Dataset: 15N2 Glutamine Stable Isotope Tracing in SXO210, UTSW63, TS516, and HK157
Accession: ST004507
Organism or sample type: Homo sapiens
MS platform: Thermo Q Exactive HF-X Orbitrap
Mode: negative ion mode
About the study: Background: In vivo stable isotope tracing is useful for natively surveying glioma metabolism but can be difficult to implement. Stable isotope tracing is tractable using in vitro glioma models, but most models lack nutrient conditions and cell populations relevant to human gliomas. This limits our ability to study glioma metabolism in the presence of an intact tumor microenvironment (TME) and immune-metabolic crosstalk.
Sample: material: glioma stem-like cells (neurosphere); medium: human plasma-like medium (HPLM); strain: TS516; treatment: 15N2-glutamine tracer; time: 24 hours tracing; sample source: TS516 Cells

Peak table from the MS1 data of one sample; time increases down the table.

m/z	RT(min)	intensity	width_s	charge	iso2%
232.924	8.52	1.8e5	16	-	-
262.955	8.52	1.2e5	9	-	-
340.924	8.52	1.1e5	9	-	-
448.989	8.52	9.1e4	8	-	-
198.954	8.52	8.5e4	55	-	-
204.970	8.52	6.8e4	23	-	-
92.928	8.52	6.6e4	14	-	-
223.020	8.52	5.6e4	7	-	-
350.040	8.52	5.5e4	15	-	-
278.929	8.52	4.5e4	6	-	-
154.947	8.54	4.0e5	10	-	-
258.921	8.54	2.8e5	13	-	-
213.017	8.54	2.2e5	9	-	-
116.972	8.54	1.9e5	12	-	-
313.053	8.54	1.6e5	12	-	-
173.957	8.54	1.5e5	14	-	-
215.067	8.54	1.4e5	9	-	-
232.979	8.54	1.4e5	17	-	-
220.944	8.54	1.2e5	9	-	-
346.993	8.54	1.1e5	10	-	-
235.953	8.54	1.0e5	16	-	-
246.981	8.54	9.8e4	10	-	-
406.902	8.54	9.2e4	13	-	-
101.062	8.54	8.4e4	23	-	-
276.931	8.54	7.5e4	8	-	-
302.947	8.54	4.8e4	7	-	-
204.913	8.54	4.7e4	13	-	-
94.925	8.54	4.6e4	6	-	-
74.025	8.56	2.1e5	41	-	-
344.005	8.56	8.3e4	8	-	-
286.912	8.56	7.6e4	19	-	-
302.099	8.56	7.6e4	9	-	-
257.925	8.56	7.2e4	13	-	-
220.887	8.56	6.6e4	19	-	-
236.918	8.56	6.1e4	9	-	-
185.056	8.56	5.5e4	13	-	-
231.062	8.59	4.1e5	8	-	-
243.997	8.59	8.0e4	13	-	-
213.944	8.59	6.8e4	12	-	-
492.031	8.59	5.6e4	9	-	-
186.998	8.59	5.3e4	56	-	-
100.077	8.59	5.1e4	7	-	-
144.066	8.61	5.4e5	7	1	-
217.083	8.61	3.5e5	8	-	-
145.050	8.61	3.2e5	7	-	-
170.046	8.61	2.5e5	8	-	-
466.014	8.61	1.4e5	7	-	-
161.993	8.61	1.3e5	8	-	-
385.016	8.61	1.1e5	10	-	-
247.093	8.61	9.6e4	8	-	-
210.038	8.61	8.2e4	9	-	-
357.948	8.61	8.2e4	13	-	-
78.972	8.61	6.5e4	8	-	-
380.990	8.61	6.3e4	7	-	-
351.057	8.61	6.0e4	5	-	-
155.947	8.61	5.2e4	15	-	-
507.034	8.61	5.1e4	5	-	-
168.986	8.61	4.7e4	9	-	-
439.951	8.61	4.7e4	8	-	-
187.072	8.61	4.7e4	6	-	-
444.954	8.61	4.4e4	7	-	-
93.034	8.61	4.4e4	17	-	-
303.013	8.63	8.0e5	8	-	-
222.015	8.63	7.7e5	13	-	-
258.038	8.63	6.6e5	7	-	-
281.031	8.63	4.7e5	7	-	-
318.986	8.63	3.5e5	8	-	-
197.970	8.63	2.5e5	12	-	-
99.045	8.63	2.1e5	8	-	-
239.016	8.63	1.5e5	8	-	-
481.988	8.63	1.3e5	6	-	-
297.106	8.63	1.1e5	7	-	-
340.997	8.63	1.0e5	7	-	-
163.061	8.63	9.9e4	80	-	-
243.062	8.63	8.6e4	10	-	-
78.946	8.63	8.2e4	8	-	-
142.016	8.63	7.9e4	10	-	-
400.990	8.63	6.9e4	9	-	-
375.152	8.63	6.6e4	8	-	-
444.032	8.63	6.3e4	5	-	-
470.049	8.63	5.7e4	12	-	-
321.963	8.63	5.7e4	8	-	-
261.996	8.63	5.2e4	8	-	-
119.011	8.63	5.0e4	24	-	-
313.081	8.63	4.9e4	7	-	-
185.118	8.63	4.7e4	23	-	-
351.099	8.63	4.5e4	7	-	-
317.929	8.63	4.4e4	9	-	-
217.989	8.65	4.7e5	9	-	-
188.059	8.65	2.2e5	7	-	-
237.989	8.65	2.0e5	13	-	-
257.114	8.65	1.7e5	7	-	-
265.019	8.65	1.1e5	9	-	-
188.105	8.65	8.8e4	7	-	-
188.062	8.65	7.5e4	6	-	-
260.089	8.65	6.9e4	7	-	-
241.960	8.65	6.5e4	6	-	-
342.996	8.65	4.9e4	7	-	-
195.906	8.65	4.5e4	17	-	-
237.055	8.67	3.6e5	8	-	-
295.966	8.67	3.4e5	8	-	-
362.951	8.67	9.7e4	12	-	-
140.007	8.67	9.0e4	13	-	-
259.970	8.67	7.2e4	10	-	-
423.977	8.67	6.7e4	10	-	-
346.976	8.67	6.0e4	8	-	-
296.966	8.67	5.1e4	6	-	-
117.055	8.67	4.3e4	14	-	-
115.999	8.69	5.5e5	15	-	-
360.011	8.69	3.7e5	8	-	-
154.062	8.69	3.0e5	17	-	-
253.050	8.69	1.9e5	6	-	-
341.974	8.69	1.8e5	15	-	-
300.049	8.69	1.6e5	10	-	-
304.018	8.69	1.6e5	13	-	-
341.999	8.69	1.4e5	8	-	-
208.065	8.69	9.9e4	13	-	-
204.051	8.69	9.3e4	5	-	-
86.025	8.69	7.9e4	29	-	-
438.984	8.69	7.8e4	9	-	-
199.967	8.69	7.3e4	9	-	-
259.037	8.69	7.3e4	5	-	-
406.038	8.69	5.8e4	7	-	-
260.023	8.69	5.5e4	7	-	-
170.012	8.69	4.9e4	7	-	-
267.027	8.69	4.6e4	22	-	-
87.009	8.71	8.1e5	5	-	-
166.022	8.71	6.6e5	16	1	-
320.075	8.71	3.4e5	8	-	-
221.012	8.71	2.4e5	10	-	-
382.100	8.71	2.3e5	6	-	-
134.047	8.71	2.2e5	16	-	-
242.051	8.71	1.8e5	7	-	-
233.078	8.71	1.4e5	8	-	-
134.046	8.71	1.1e5	19	-	-
165.058	8.71	1.1e5	22	-	-
319.992	8.71	1.0e5	13	-	-
164.979	8.71	8.6e4	13	-	-
121.004	8.71	7.9e4	12	-	-
446.031	8.71	6.1e4	6	-	-
272.032	8.71	5.7e4	43	-	-
191.056	8.71	4.5e4	10	-	-
378.925	8.71	4.4e4	9	-	-
282.033	8.73	6.5e5	8	-	-
183.016	8.73	4.0e5	7	-	-
359.119	8.73	3.2e5	8	-	-
274.104	8.73	2.6e5	7	-	-
175.024	8.73	2.3e5	6	-	-
113.024	8.73	1.9e5	28	-	-
224.021	8.73	1.7e5	58	-	-
156.030	8.73	1.4e5	3	-	-
326.000	8.73	1.4e5	13	-	-
143.035	8.73	9.3e4	23	-	-
165.059	8.73	8.5e4	14	-	-
278.981	8.73	8.0e4	5	-	-
160.015	8.73	6.4e4	25	-	-
344.958	8.73	6.1e4	7	-	-
156.005	8.73	6.1e4	29	-	-
299.015	8.73	6.0e4	7	-	-
182.020	8.73	5.8e4	20	-	-
133.014	8.73	4.9e4	10	-	-
177.040	8.73	4.6e4	9	-	-
261.059	8.75	5.9e5	7	-	-
125.024	8.75	5.8e5	7	-	-
99.009	8.75	2.9e5	9	-	-
284.029	8.75	1.6e5	6	-	-
171.006	8.75	1.5e5	15	-	-
517.086	8.75	1.4e5	6	-	-
266.088	8.75	1.2e5	13	-	-
271.051	8.75	1.1e5	13	-	-
316.038	8.75	1.0e5	12	-	-
283.041	8.75	9.9e4	5	-	-
277.033	8.75	9.6e4	7	-	-
437.037	8.75	7.8e4	6	-	-
265.083	8.75	7.6e4	7	-	-
223.020	8.75	7.6e4	9	-	-
343.062	8.75	7.5e4	5	-	-
89.026	8.75	7.5e4	37	-	-
327.181	8.75	6.7e4	20	-	-
382.989	8.75	4.8e4	6	-	-
307.074	8.75	4.7e4	8	-	-
207.044	8.77	2.7e5	7	-	-
71.014	8.77	1.5e5	13	-	-
97.029	8.77	1.3e5	8	-	-
205.052	8.77	1.2e5	12	-	-
201.038	8.77	9.4e4	6	-	-
395.026	8.77	7.7e4	9	-	-
142.996	8.77	5.4e4	19	-	-
411.001	8.77	4.8e4	5	-	-
74.033	8.77	4.5e4	44	-	-
156.991	8.79	8.1e5	75	-	-
179.012	8.79	3.4e5	9	-	-
141.019	8.79	1.9e5	8	-	-
239.010	8.79	1.4e5	8	-	-
314.939	8.79	1.0e5	8	-	-
143.107	8.79	8.2e4	66	-	-
241.217	8.79	5.5e4	52	-	-
162.982	8.79	4.5e4	17	-	-
156.030	8.81	6.5e5	6	-	-
278.025	8.81	4.1e5	9	-	-
